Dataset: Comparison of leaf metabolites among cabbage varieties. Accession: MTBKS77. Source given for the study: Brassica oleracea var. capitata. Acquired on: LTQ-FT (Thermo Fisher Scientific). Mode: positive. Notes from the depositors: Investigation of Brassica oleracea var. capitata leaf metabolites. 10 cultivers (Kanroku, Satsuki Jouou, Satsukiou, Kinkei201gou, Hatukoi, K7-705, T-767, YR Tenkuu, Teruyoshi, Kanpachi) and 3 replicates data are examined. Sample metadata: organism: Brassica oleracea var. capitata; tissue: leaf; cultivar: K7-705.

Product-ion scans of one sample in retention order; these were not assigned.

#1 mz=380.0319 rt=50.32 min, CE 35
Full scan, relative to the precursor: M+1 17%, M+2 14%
DOMINANT, 50-100% at m/z 311.9124.

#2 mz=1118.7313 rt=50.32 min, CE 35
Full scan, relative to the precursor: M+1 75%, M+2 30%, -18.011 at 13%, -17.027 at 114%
DOMINANT, 50-100% at m/z 962.5219 1008.5537 1091.5759.
MAJOR, 20-50% at m/z 1075.7111 1090.0388.
MINOR, 5-20% at m/z 477.4830 557.5734 602.4602 765.2735 779.4712 828.4382 835.8234 867.5125 893.7202 910.5194 915.7103 972.0621 994.4050 1013.7310 1061.5601 1074.5745 1089.1616.

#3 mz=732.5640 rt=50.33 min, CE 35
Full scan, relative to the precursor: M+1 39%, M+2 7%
DOMINANT, 50-100% at m/z 570.3118.
MINOR, 5-20% at m/z 552.5045 620.4958.

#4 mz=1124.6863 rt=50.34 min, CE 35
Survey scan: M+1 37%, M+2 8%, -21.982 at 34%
DOMINANT, 50-100% at m/z 1065.6282 1066.6039.
MAJOR, 20-50% at m/z 1106.6198.
MINOR, 5-20% at m/z 994.5135 995.5889 1105.6914.

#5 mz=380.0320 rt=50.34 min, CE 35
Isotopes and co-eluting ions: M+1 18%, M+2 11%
DOMINANT, 50-100% at m/z 311.9624.

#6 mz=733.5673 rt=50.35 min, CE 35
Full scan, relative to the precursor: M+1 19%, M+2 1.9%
DOMINANT, 50-100% at m/z 571.4489 621.4413.
MINOR, 5-20% at m/z 553.3514 570.5175 576.4470 599.3836 715.6846.
TRACE, 0-5% at m/z 635.4347.

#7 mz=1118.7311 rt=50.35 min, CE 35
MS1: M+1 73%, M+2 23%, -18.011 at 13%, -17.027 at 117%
DOMINANT, 50-100% at m/z 1008.7100 1089.6587 1091.6107 1101.5015.
MAJOR, 20-50% at m/z 586.9829 600.0743 736.5052 763.6459 838.6801 910.3792 962.6459 970.6638 1033.7911 1063.2916 1073.5615 1076.0237 1102.1151.
MINOR, 5-20% at m/z 654.3613 799.6448 833.5280 876.4869 1090.5157.

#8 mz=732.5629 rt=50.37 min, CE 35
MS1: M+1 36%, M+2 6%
DOMINANT, 50-100% at m/z 570.4371.
MINOR, 5-20% at m/z 552.3796 620.4190.

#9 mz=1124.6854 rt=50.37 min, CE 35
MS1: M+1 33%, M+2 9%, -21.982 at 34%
DOMINANT, 50-100% at m/z 1065.6152 1066.6072.
MAJOR, 20-50% at m/z 1106.6630.
MINOR, 5-20% at m/z 995.6785 1105.7345.
TRACE, 0-5% at m/z 994.5774 1096.6145.

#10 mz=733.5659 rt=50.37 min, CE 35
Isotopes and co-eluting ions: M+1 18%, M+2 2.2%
DOMINANT, 50-100% at m/z 571.3970 621.5149.
MAJOR, 20-50% at m/z 570.5230.
MINOR, 5-20% at m/z 553.5263 576.3546 599.5799 715.4862.
TRACE, 0-5% at m/z 552.5101 683.6135 700.2036.

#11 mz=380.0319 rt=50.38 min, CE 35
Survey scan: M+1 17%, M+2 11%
DOMINANT, 50-100% at m/z 311.9136.

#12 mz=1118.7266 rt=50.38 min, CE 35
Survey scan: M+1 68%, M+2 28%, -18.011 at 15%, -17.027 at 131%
DOMINANT, 50-100% at m/z 1091.6899.
MAJOR, 20-50% at m/z 593.4154 751.9905 877.5730 914.7734 948.7631 962.7345 1008.6355 1048.0515 1075.7905 1089.7380.
MINOR, 5-20% at m/z 650.4762 661.4482 672.2211 833.6654 910.5453 921.0538 933.4866 947.6694 958.8579 1013.7957 1074.5718.

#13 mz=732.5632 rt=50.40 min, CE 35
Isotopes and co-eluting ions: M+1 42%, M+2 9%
DOMINANT, 50-100% at m/z 570.4820.
MINOR, 5-20% at m/z 552.5353 620.4719.
TRACE, 0-5% at m/z 714.3866.

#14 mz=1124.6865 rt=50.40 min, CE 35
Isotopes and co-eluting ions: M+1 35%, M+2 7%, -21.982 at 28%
DOMINANT, 50-100% at m/z 1066.6401.
MAJOR, 20-50% at m/z 1065.6663 1106.6379.
MINOR, 5-20% at m/z 995.6519 1105.7949.

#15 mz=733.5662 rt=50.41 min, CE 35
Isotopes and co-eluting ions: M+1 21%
DOMINANT, 50-100% at m/z 571.4722 621.3566.
MAJOR, 20-50% at m/z 570.2548.
MINOR, 5-20% at m/z 552.5984 576.3293 599.2425 715.6808 717.0567.
TRACE, 0-5% at m/z 553.5173.

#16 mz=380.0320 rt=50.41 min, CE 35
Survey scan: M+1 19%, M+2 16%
DOMINANT, 50-100% at m/z 311.9372.

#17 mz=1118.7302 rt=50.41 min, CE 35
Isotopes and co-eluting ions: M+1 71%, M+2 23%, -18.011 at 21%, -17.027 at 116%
DOMINANT, 50-100% at m/z 1075.5037 1091.6029.
MAJOR, 20-50% at m/z 828.3639 910.6050 948.5386 1008.7327 1076.1042.
MINOR, 5-20% at m/z 636.4028 722.4573 736.4607 766.4044 817.9846 877.6210 912.5762 915.7758 975.7366 1013.5310 1017.4917 1072.9066 1089.6194 1090.6622 1101.8447.

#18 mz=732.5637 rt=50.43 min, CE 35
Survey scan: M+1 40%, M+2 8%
DOMINANT, 50-100% at m/z 570.3566.
MINOR, 5-20% at m/z 552.4922 620.4066.

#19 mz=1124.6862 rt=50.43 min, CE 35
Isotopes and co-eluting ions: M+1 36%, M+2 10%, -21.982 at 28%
DOMINANT, 50-100% at m/z 1066.6304.
MAJOR, 20-50% at m/z 1065.6653 1106.7216.
MINOR, 5-20% at m/z 995.6169 1105.7466.

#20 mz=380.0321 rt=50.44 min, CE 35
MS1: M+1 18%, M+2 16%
DOMINANT, 50-100% at m/z 311.9257.

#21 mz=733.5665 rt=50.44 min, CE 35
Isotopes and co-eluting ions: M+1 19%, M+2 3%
DOMINANT, 50-100% at m/z 571.4269 621.4183.
MINOR, 5-20% at m/z 553.5131 570.2864 576.3947 658.7999 715.2924.
TRACE, 0-5% at m/z 552.6967 599.1406.

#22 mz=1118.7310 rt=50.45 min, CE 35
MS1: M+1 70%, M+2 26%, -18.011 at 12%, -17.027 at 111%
DOMINANT, 50-100% at m/z 1091.5868.
MAJOR, 20-50% at m/z 962.4663 1007.6238 1008.8242.
MINOR, 5-20% at m/z 489.3015 654.5076 694.5524 761.2452 762.5618 768.3944 799.3081 821.3512 828.3964 876.5061 877.4116 890.8002 909.5494 914.4080 948.7897 980.8518 1090.6145 1101.4072.

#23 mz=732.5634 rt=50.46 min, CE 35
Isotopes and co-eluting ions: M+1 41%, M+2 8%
DOMINANT, 50-100% at m/z 570.3537.
MINOR, 5-20% at m/z 552.5930 620.3301.

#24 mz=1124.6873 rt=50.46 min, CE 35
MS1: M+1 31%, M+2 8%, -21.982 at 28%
DOMINANT, 50-100% at m/z 1065.5959 1066.6377.
MAJOR, 20-50% at m/z 1105.6410 1106.6643.
MINOR, 5-20% at m/z 994.5630 995.6421.

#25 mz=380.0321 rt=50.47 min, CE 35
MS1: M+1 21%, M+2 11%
DOMINANT, 50-100% at m/z 311.9219.

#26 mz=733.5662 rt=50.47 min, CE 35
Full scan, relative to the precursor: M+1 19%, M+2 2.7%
DOMINANT, 50-100% at m/z 571.4728 621.3920.
MAJOR, 20-50% at m/z 570.2377.
MINOR, 5-20% at m/z 553.6325 576.6366.
TRACE, 0-5% at m/z 570.8597.

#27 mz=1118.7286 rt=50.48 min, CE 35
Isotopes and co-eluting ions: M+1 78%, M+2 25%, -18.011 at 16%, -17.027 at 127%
DOMINANT, 50-100% at m/z 962.4750 1075.5833 1091.6562.
MAJOR, 20-50% at m/z 873.3060 876.8876 904.8521 910.5194 985.8777 1008.8562 1060.6472 1090.1799.
MINOR, 5-20% at m/z 358.0733 532.0489 540.4059 606.7288 718.6216 722.2394 739.8919 877.6287 961.7025 985.1909 1061.5967.

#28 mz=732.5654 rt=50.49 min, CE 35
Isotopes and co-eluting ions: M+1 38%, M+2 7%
DOMINANT, 50-100% at m/z 570.4510.
MINOR, 5-20% at m/z 552.4357 620.4147.
TRACE, 0-5% at m/z 575.3180.

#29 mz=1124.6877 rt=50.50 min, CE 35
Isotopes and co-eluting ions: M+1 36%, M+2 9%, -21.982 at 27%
DOMINANT, 50-100% at m/z 1066.6113.
MAJOR, 20-50% at m/z 1065.6449 1106.6372.
MINOR, 5-20% at m/z 995.6223 1105.6724.
TRACE, 0-5% at m/z 994.6238.

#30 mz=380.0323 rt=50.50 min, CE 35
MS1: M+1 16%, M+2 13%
DOMINANT, 50-100% at m/z 311.9368.

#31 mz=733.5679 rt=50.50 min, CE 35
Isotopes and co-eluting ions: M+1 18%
DOMINANT, 50-100% at m/z 571.4589 621.3994.
MINOR, 5-20% at m/z 570.3251 599.4558 715.2457 716.3708.
TRACE, 0-5% at m/z 453.2616 553.6560 576.2392.

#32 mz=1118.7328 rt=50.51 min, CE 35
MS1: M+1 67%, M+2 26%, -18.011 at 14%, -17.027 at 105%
DOMINANT, 50-100% at m/z 1091.6909.
MAJOR, 20-50% at m/z 1008.6655.
MINOR, 5-20% at m/z 558.6295 638.5133 647.4269 691.5373 722.3155 736.2131 755.6864 768.7565 819.7748 869.5236 876.1981 892.5499 910.5129 916.7946 919.2898 962.4647 1063.4664 1075.3595 1090.0844 1101.7179.

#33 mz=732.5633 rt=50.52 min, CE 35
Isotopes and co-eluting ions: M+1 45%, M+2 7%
DOMINANT, 50-100% at m/z 570.4177.
MINOR, 5-20% at m/z 552.5648 575.4721 620.4342.

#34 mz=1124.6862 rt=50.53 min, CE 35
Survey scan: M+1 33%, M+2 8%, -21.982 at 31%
DOMINANT, 50-100% at m/z 1065.6487 1066.6107.
MAJOR, 20-50% at m/z 1106.7029.
MINOR, 5-20% at m/z 995.6936 1105.6802.
TRACE, 0-5% at m/z 994.7173 1096.6954.

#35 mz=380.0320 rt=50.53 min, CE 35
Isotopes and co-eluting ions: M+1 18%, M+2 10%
DOMINANT, 50-100% at m/z 311.9429.

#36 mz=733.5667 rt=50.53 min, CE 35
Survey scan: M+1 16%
DOMINANT, 50-100% at m/z 571.4860 621.4414.
MINOR, 5-20% at m/z 453.2123 455.2124 570.5114 576.4023 599.4794 715.4356.
TRACE, 0-5% at m/z 519.5437 521.1557 553.4500.

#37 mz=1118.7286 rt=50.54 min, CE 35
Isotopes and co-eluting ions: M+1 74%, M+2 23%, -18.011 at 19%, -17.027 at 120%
DOMINANT, 50-100% at m/z 962.5491 1091.5839.
MAJOR, 20-50% at m/z 895.3448 1008.0262.
MINOR, 5-20% at m/z 343.1142 491.5590 654.3416 704.6024 735.9516 738.4679 740.3835 785.7247 839.6559 865.5520 866.4386 926.7582 994.9362 1006.5236 1074.6425 1089.2412 1090.7463 1101.0809.

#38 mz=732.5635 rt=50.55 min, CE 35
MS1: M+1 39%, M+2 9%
DOMINANT, 50-100% at m/z 570.3465.
MINOR, 5-20% at m/z 552.5861 575.5192 620.4467.

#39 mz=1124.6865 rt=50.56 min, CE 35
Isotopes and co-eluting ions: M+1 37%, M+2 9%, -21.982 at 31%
DOMINANT, 50-100% at m/z 1065.6243 1066.6223.
MAJOR, 20-50% at m/z 1105.6898 1106.6416.
MINOR, 5-20% at m/z 994.5881 995.7233.

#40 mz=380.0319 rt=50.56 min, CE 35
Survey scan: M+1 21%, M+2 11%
DOMINANT, 50-100% at m/z 311.9926.

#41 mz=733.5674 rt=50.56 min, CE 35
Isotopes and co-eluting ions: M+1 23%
DOMINANT, 50-100% at m/z 621.5168.
MAJOR, 20-50% at m/z 571.4047.
MINOR, 5-20% at m/z 570.1354 576.4747 599.2254.
TRACE, 0-5% at m/z 455.4440 521.4223 552.5807 715.3911.

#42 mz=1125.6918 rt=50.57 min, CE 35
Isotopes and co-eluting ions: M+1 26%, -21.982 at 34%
DOMINANT, 50-100% at m/z 1066.7882 1067.6733.
MAJOR, 20-50% at m/z 1106.6208 1107.6970.
MINOR, 5-20% at m/z 995.6733 996.6726 1065.9639.

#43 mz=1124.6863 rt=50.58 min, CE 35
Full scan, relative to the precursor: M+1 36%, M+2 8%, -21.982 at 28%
DOMINANT, 50-100% at m/z 1065.8412 1066.6729.
MAJOR, 20-50% at m/z 1106.6650.
MINOR, 5-20% at m/z 995.6012 1105.8599.
TRACE, 0-5% at m/z 1038.6433 1096.6285.

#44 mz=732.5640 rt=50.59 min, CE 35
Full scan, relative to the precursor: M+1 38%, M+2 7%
DOMINANT, 50-100% at m/z 570.3722.
MAJOR, 20-50% at m/z 620.4161.
MINOR, 5-20% at m/z 520.4760 552.5005 575.4951 714.5537.
TRACE, 0-5% at m/z 569.7322.

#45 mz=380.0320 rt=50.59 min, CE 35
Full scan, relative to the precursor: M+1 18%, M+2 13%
DOMINANT, 50-100% at m/z 311.9213.

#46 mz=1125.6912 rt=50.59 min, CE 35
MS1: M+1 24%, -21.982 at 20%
DOMINANT, 50-100% at m/z 1066.6772 1067.6334.
MAJOR, 20-50% at m/z 1106.6448 1107.6729.
MINOR, 5-20% at m/z 995.6768 996.6917 1066.0017.
TRACE, 0-5% at m/z 1096.6331.

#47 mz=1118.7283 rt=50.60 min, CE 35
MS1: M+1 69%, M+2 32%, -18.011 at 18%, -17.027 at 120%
DOMINANT, 50-100% at m/z 962.2542 1075.6812 1089.9393 1090.6692 1091.6775.
MAJOR, 20-50% at m/z 747.5865 799.2567 828.5148 877.6237 940.8188 1008.6819 1074.5819.
MINOR, 5-20% at m/z 535.4336 588.5891 693.6741 706.5176 761.2289 849.5800 909.1472 962.9829 1021.4802 1101.7490.

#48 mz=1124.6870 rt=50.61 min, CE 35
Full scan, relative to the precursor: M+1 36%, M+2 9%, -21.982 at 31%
DOMINANT, 50-100% at m/z 1065.5969 1066.6123.
MAJOR, 20-50% at m/z 1105.6487 1106.6288.
MINOR, 5-20% at m/z 994.5964 995.6309.
TRACE, 0-5% at m/z 1038.5984.

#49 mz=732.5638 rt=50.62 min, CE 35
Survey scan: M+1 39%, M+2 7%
DOMINANT, 50-100% at m/z 570.3936.
MAJOR, 20-50% at m/z 620.3502.
MINOR, 5-20% at m/z 520.4473 552.4175 575.5245 714.3898.

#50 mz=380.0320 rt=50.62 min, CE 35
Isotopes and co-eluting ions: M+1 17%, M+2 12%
DOMINANT, 50-100% at m/z 311.9380.

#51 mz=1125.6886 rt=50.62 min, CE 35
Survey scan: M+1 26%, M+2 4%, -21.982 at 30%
DOMINANT, 50-100% at m/z 1067.6245.
MAJOR, 20-50% at m/z 1066.7861 1107.6445.
MINOR, 5-20% at m/z 996.6321 1066.0631 1106.5979.
TRACE, 0-5% at m/z 995.8062 1039.5341.

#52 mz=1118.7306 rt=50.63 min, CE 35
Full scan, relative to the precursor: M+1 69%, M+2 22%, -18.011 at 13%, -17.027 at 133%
DOMINANT, 50-100% at m/z 1091.6425.
MAJOR, 20-50% at m/z 877.3568 1008.6191 1074.8154.
MINOR, 5-20% at m/z 717.5953 736.5729 799.7235 833.7252 863.3634 920.5269 930.4038 948.6390 960.9603 961.7382 962.4944 1005.6326 1007.7844 1033.0558 1075.8035 1088.6082 1089.6663 1090.2686.

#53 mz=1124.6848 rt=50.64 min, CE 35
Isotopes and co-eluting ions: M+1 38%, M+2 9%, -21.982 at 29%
DOMINANT, 50-100% at m/z 1065.6636 1066.6163.
MAJOR, 20-50% at m/z 1105.6306 1106.5979.
MINOR, 5-20% at m/z 994.5165 995.5841.

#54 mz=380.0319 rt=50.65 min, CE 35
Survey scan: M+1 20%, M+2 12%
DOMINANT, 50-100% at m/z 311.9796.

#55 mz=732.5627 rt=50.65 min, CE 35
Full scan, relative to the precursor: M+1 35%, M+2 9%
DOMINANT, 50-100% at m/z 570.4335.
MAJOR, 20-50% at m/z 620.4600.
MINOR, 5-20% at m/z 454.3855 519.2986 520.3885 521.3381 552.4952 575.4227.
TRACE, 0-5% at m/z 453.3368 714.6872.

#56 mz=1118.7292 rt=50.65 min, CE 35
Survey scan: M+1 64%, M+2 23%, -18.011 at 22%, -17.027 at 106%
DOMINANT, 50-100% at m/z 962.4464 1008.6929 1089.3740 1091.5602.
MAJOR, 20-50% at m/z 915.7623.
MINOR, 5-20% at m/z 588.3354 602.4104 643.0364 652.6700 694.7276 738.3745 739.6703 803.6334 877.5957 910.0957 915.0378 933.8533 1021.2419 1074.1051 1074.7983 1075.6848 1090.7271.

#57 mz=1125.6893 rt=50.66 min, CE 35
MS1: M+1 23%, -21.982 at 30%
DOMINANT, 50-100% at m/z 1067.6978.
MAJOR, 20-50% at m/z 1066.8721 1107.6042.
MINOR, 5-20% at m/z 996.6604 1106.5924.
TRACE, 0-5% at m/z 1066.0132.

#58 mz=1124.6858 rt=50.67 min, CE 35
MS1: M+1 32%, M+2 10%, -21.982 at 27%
DOMINANT, 50-100% at m/z 1065.6405 1066.6067.
MAJOR, 20-50% at m/z 1105.6841 1106.6570.
MINOR, 5-20% at m/z 994.6233 995.6738.
TRACE, 0-5% at m/z 1096.6377.

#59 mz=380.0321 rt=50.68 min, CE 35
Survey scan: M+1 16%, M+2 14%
DOMINANT, 50-100% at m/z 311.9750.

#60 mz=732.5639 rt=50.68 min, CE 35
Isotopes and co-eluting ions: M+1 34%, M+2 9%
DOMINANT, 50-100% at m/z 570.4050 620.4688.
MAJOR, 20-50% at m/z 520.4179 575.3298.
MINOR, 5-20% at m/z 453.3809 454.2362 519.2158 552.3923 589.3933 597.9109 619.8134 714.4138 715.3216.
TRACE, 0-5% at m/z 221.0653 622.5063.

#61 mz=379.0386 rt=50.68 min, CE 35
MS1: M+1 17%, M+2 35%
DOMINANT, 50-100% at m/z 310.9652.
MAJOR, 20-50% at m/z 310.0623.

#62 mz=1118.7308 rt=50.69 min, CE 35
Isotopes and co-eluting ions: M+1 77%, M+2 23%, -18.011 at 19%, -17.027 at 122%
DOMINANT, 50-100% at m/z 1008.6936 1091.6423.
MAJOR, 20-50% at m/z 895.4664 910.4695 1074.5676 1075.4795 1089.5820.
MINOR, 5-20% at m/z 572.3823 602.6257 694.6240 720.5735 750.0009 816.1433 890.3794 916.1047 921.6321 922.8105 948.4708 960.7313 962.7614 1034.6663 1090.3582.

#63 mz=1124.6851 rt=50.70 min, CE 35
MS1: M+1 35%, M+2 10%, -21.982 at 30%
DOMINANT, 50-100% at m/z 1065.5872 1066.6089.
MAJOR, 20-50% at m/z 1106.6793.
MINOR, 5-20% at m/z 994.5864 995.6727 1105.6779.
TRACE, 0-5% at m/z 1096.5934.
